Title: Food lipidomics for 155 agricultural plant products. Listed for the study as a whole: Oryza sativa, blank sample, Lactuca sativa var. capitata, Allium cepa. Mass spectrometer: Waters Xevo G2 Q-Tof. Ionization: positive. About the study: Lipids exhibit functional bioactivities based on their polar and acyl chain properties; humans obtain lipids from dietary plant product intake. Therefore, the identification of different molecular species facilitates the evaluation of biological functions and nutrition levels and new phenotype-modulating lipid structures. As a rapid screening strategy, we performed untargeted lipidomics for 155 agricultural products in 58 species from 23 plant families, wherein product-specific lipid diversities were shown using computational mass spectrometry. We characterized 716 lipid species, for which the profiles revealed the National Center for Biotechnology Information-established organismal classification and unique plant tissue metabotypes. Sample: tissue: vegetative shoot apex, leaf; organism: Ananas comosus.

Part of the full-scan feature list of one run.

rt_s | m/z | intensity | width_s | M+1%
177 | 830.5173 | 6.6e2 | 6 | -
177 | 775.5370 | 5.6e2 | 5 | -
177 | 815.5240 | 5.0e2 | 5 | -
178 | 627.4565 | 1.4e3 | 3 | 45
178 | 359.3123 | 8.9e2 | 5 | -
178 | 379.2654 | 5.0e2 | 4 | -
178 | 181.1244 | 4.3e2 | 3 | -
178 | 823.5616 | 3.7e2 | 5 | -
178 | 850.6110 | 3.6e2 | 4 | -
178 | 177.0527 | 3.5e2 | 5 | -
179 | 814.4953 | 1.1e3 | 3 | -
179 | 829.5025 | 1.1e3 | 5 | -
179 | 848.5740 | 5.7e2 | 5 | -
179 | 341.3059 | 5.0e2 | 5 | -
179 | 505.4136 | 4.0e2 | 3 | -
179 | 609.4477 | 1.1e3 | 4 | -
179 | 566.3762 | 7.3e2 | 5 | -
179 | 629.3881 | 6.4e2 | 2 | -
179 | 791.5293 | 5.3e2 | 2 | -
179 | 695.4834 | 4.0e2 | 6 | -
180 | 624.4444 | 6.6e2 | 4 | 32
180 | 665.4788 | 5.6e2 | 5 | -
180 | 578.4366 | 4.7e2 | 3 | -
180 | 495.4016 | 5.9e2 | 5 | -
180 | 694.5008 | 3.7e2 | 3 | -
181 | 594.4617 | 1.4e3 | 2 | -
181 | 301.2168 | 4.6e2 | 6 | -
181 | 844.5707 | 1.2e3 | 4 | -
181 | 758.5406 | 1.1e3 | 3 | -
181 | 170.1292 | 8.9e2 | 15 | -
182 | 461.3849 | 2.1e3 | 3 | -
183 | 568.3956 | 4.7e2 | 6 | -
184 | 520.3480 | 7.0e2 | 5 | -
185 | 604.4236 | 7.5e2 | 11 | -
185 | 964.6211 | 4.0e2 | 5 | -
185 | 219.1734 | 4.9e2 | 7 | -
185 | 833.5608 | 4.3e2 | 7 | -
185 | 191.0752 | 3.6e2 | 8 | -
186 | 413.2682 | 1.4e3 | 7 | -
186 | 483.3974 | 1.3e3 | 6 | 39
186 | 280.1675 | 9.6e2 | 6 | -
186 | 416.3579 | 9.5e2 | 3 | -
186 | 449.3391 | 8.3e2 | 8 | -
186 | 191.0702 | 6.6e2 | 8 | -
186 | 800.5333 | 4.4e2 | 11 | -
186 | 437.3486 | 3.7e2 | 9 | -
187 | 430.3556 | 2.1e3 | 5 | -
187 | 209.0811 | 1.8e3 | 6 | 16
187 | 436.3400 | 1.3e3 | 11 | -
187 | 422.3258 | 9.6e2 | 6 | -
189 | 586.4311 | 2.2e3 | 10 | 14
189 | 450.3547 | 1.8e3 | 7 | 23
189 | 373.3297 | 1.4e3 | 4 | -
189 | 181.1246 | 9.6e2 | 16 | -
189 | 190.9584 | 8.4e2 | 15 | -
189 | 798.5451 | 6.7e2 | 6 | -
189 | 569.4312 | 4.4e2 | 7 | -
189 | 592.4611 | 1.8e3 | 12 | -
189 | 147.9322 | 1.2e3 | 35 | -
189 | 816.5086 | 7.5e2 | 6 | -
189 | 807.5387 | 5.7e2 | 4 | -
189 | 806.5188 | 4.4e2 | 9 | -
189 | 836.5464 | 3.6e2 | 5 | -
190 | 808.5518 | 2.2e3 | 5 | 59
190 | 813.5068 | 1.8e3 | 3 | 48
190 | 791.5216 | 1.4e3 | 4 | -
190 | 776.5276 | 1.3e3 | 5 | -
190 | 597.4123 | 1.0e3 | 5 | 45
190 | 629.4628 | 8.2e2 | 4 | -
190 | 659.4435 | 6.4e2 | 9 | -
190 | 824.5708 | 5.4e2 | 5 | -
190 | 851.6039 | 5.3e2 | 6 | -
190 | 793.5393 | 3.9e2 | 6 | -
191 | 396.3697 | 9.8e2 | 5 | -
192 | 532.4912 | 1.3e3 | 5 | -
192 | 645.4698 | 8.9e2 | 5 | -
192 | 783.5340 | 3.7e2 | 4 | -
192 | 462.3731 | 1.1e3 | 2 | -
192 | 814.5499 | 7.0e2 | 16 | -
192 | 966.6418 | 5.2e2 | 6 | -
193 | 780.5510 | 1.0e3 | 4 | -
193 | 796.5461 | 6.3e2 | 6 | -
193 | 169.1334 | 5.8e2 | 12 | -
193 | 582.4031 | 5.4e2 | 4 | -
193 | 188.9613 | 5.2e2 | 5 | -
194 | 828.5516 | 8.2e2 | 8 | -
194 | 505.4534 | 7.0e2 | 4 | -
194 | 603.4494 | 5.3e2 | 4 | -
195 | 395.3904 | 2.1e3 | 8 | -
195 | 811.5002 | 1.8e3 | 5 | 43
195 | 504.4619 | 1.5e3 | 4 | -
195 | 177.0544 | 1.2e3 | 8 | -
195 | 620.4491 | 1.0e3 | 6 | -
197 | 694.5152 | 1.9e3 | 10 | 26
197 | 828.5913 | 1.7e3 | 12 | -
197 | 593.4660 | 9.1e2 | 7 | -
197 | 829.5846 | 8.7e2 | 7 | -
197 | 802.5638 | 8.6e2 | 7 | 59
197 | 768.5619 | 4.8e2 | 9 | -
197 | 722.5010 | 4.7e2 | 8 | -
197 | 852.5713 | 4.0e2 | 10 | -
199 | 615.5020 | 1.8e3 | 5 | -
199 | 666.4909 | 1.7e3 | 7 | 32
199 | 592.4517 | 1.5e3 | 7 | -
199 | 738.5119 | 1.3e3 | 5 | -
199 | 722.5171 | 1.1e3 | 9 | -
199 | 389.1319 | 8.4e2 | 4 | -
199 | 814.5949 | 6.4e2 | 4 | -
199 | 807.5150 | 3.8e2 | 10 | -
199 | 467.4088 | 5.3e2 | 7 | -
199 | 680.4983 | 5.2e2 | 11 | -
199 | 396.3788 | 5.0e2 | 3 | -
199 | 783.5217 | 4.1e2 | 7 | -
199 | 712.4962 | 3.5e2 | 4 | -
200 | 784.5465 | 5.4e2 | 9 | -
201 | 587.4335 | 1.2e3 | 11 | 36
201 | 772.5417 | 6.3e2 | 5 | -
201 | 181.1170 | 4.4e2 | 4 | -
201 | 587.4225 | 1.4e3 | 8 | -
201 | 810.5664 | 1.4e3 | 6 | 63
201 | 808.5426 | 1.3e3 | 6 | -
201 | 828.5777 | 1.0e3 | 5 | -
201 | 279.1595 | 8.7e2 | 3 | -
201 | 680.5130 | 8.7e2 | 9 | -
201 | 321.3162 | 7.8e2 | 6 | -
201 | 800.5743 | 7.6e2 | 4 | -
201 | 812.5912 | 7.6e2 | 6 | -
201 | 850.5946 | 4.4e2 | 6 | -
202 | 565.4463 | 2.2e3 | 4 | -
202 | 586.4370 | 1.5e3 | 5 | -
202 | 777.5569 | 1.4e3 | 4 | 61
202 | 811.4970 | 1.4e3 | 6 | -
202 | 818.5387 | 9.5e2 | 5 | -
202 | 385.3872 | 6.5e2 | 3 | -
202 | 111.0930 | 6.1e2 | 10 | -
202 | 688.4788 | 5.2e2 | 13 | -
202 | 730.4943 | 4.7e2 | 5 | -
202 | 209.0861 | 3.6e2 | 9 | -
203 | 793.5358 | 1.1e3 | 4 | -
203 | 798.5562 | 9.5e2 | 7 | 59
203 | 852.5870 | 6.7e2 | 8 | -
203 | 992.6433 | 4.2e2 | 6 | -
204 | 279.1505 | 5.4e2 | 19 | -
205 | 809.5336 | 1.1e3 | 12 | -
205 | 829.5183 | 4.9e2 | 13 | -
205 | 169.1345 | 4.4e2 | 8 | -
205 | 823.8854 | 4.3e2 | 6 | -
205 | 843.5647 | 3.6e2 | 17 | -
206 | 649.4688 | 1.9e3 | 5 | -
206 | 794.5399 | 9.0e2 | 10 | -
206 | 838.5519 | 6.2e2 | 6 | -
206 | 688.4893 | 5.4e2 | 9 | -
206 | 650.4877 | 5.3e2 | 5 | -
208 | 345.2570 | 1.7e3 | 5 | -
208 | 279.1631 | 1.3e3 | 5 | -
208 | 549.4104 | 9.7e2 | 9 | -
208 | 219.1756 | 8.4e2 | 6 | -
208 | 809.5437 | 6.4e2 | 11 | -
208 | 463.3709 | 4.5e2 | 7 | -
208 | 794.1932 | 4.3e2 | 8 | -
209 | 774.5595 | 7.4e2 | 14 | -
209 | 135.1193 | 4.9e2 | 5 | -
209 | 784.5512 | 4.7e2 | 8 | -
209 | 779.5215 | 4.2e2 | 8 | -
210 | 666.4973 | 1.3e3 | 11 | -
210 | 420.3276 | 4.1e2 | 11 | -
212 | 821.5183 | 2.2e3 | 12 | 59
212 | 745.8444 | 1.2e3 | 4 | -
212 | 785.5387 | 8.8e2 | 8 | -
212 | 823.5425 | 6.9e2 | 8 | -
212 | 852.5996 | 6.7e2 | 7 | -
212 | 628.4749 | 4.6e2 | 9 | -
213 | 149.9317 | 9.0e2 | 111 | -
213 | 774.5738 | 7.8e2 | 12 | -
213 | 731.5074 | 6.2e2 | 6 | -
215 | 716.4762 | 1.4e3 | 8 | -
215 | 532.4896 | 1.3e3 | 5 | -
215 | 399.3488 | 6.4e2 | 15 | -
215 | 715.4941 | 6.0e2 | 8 | -
215 | 760.5811 | 5.2e2 | 11 | -
216 | 1021.1983 | 1.6e3 | 7 | -
216 | 810.5636 | 1.3e3 | 16 | -
216 | 694.5384 | 1.0e3 | 11 | -
216 | 171.1511 | 6.9e2 | 11 | -
217 | 708.5258 | 2.2e3 | 11 | -
217 | 666.4593 | 1.8e3 | 10 | -
217 | 723.5477 | 1.7e3 | 9 | -
217 | 695.5320 | 1.4e3 | 5 | -
217 | 338.3362 | 8.0e2 | 11 | -
217 | 692.5227 | 4.9e2 | 13 | -
217 | 891.5922 | 4.2e2 | 7 | 88
218 | 637.1069 | 1.6e3 | 9 | -
218 | 818.2137 | 6.4e2 | 13 | -
218 | 758.5004 | 4.4e2 | 7 | -
220 | 788.5437 | 1.5e3 | 7 | -
220 | 847.5645 | 1.4e3 | 5 | -
220 | 724.5113 | 9.3e2 | 7 | -
220 | 764.5282 | 9.2e2 | 9 | -
220 | 832.5528 | 5.6e2 | 12 | -
220 | 609.5337 | 5.2e2 | 15 | -
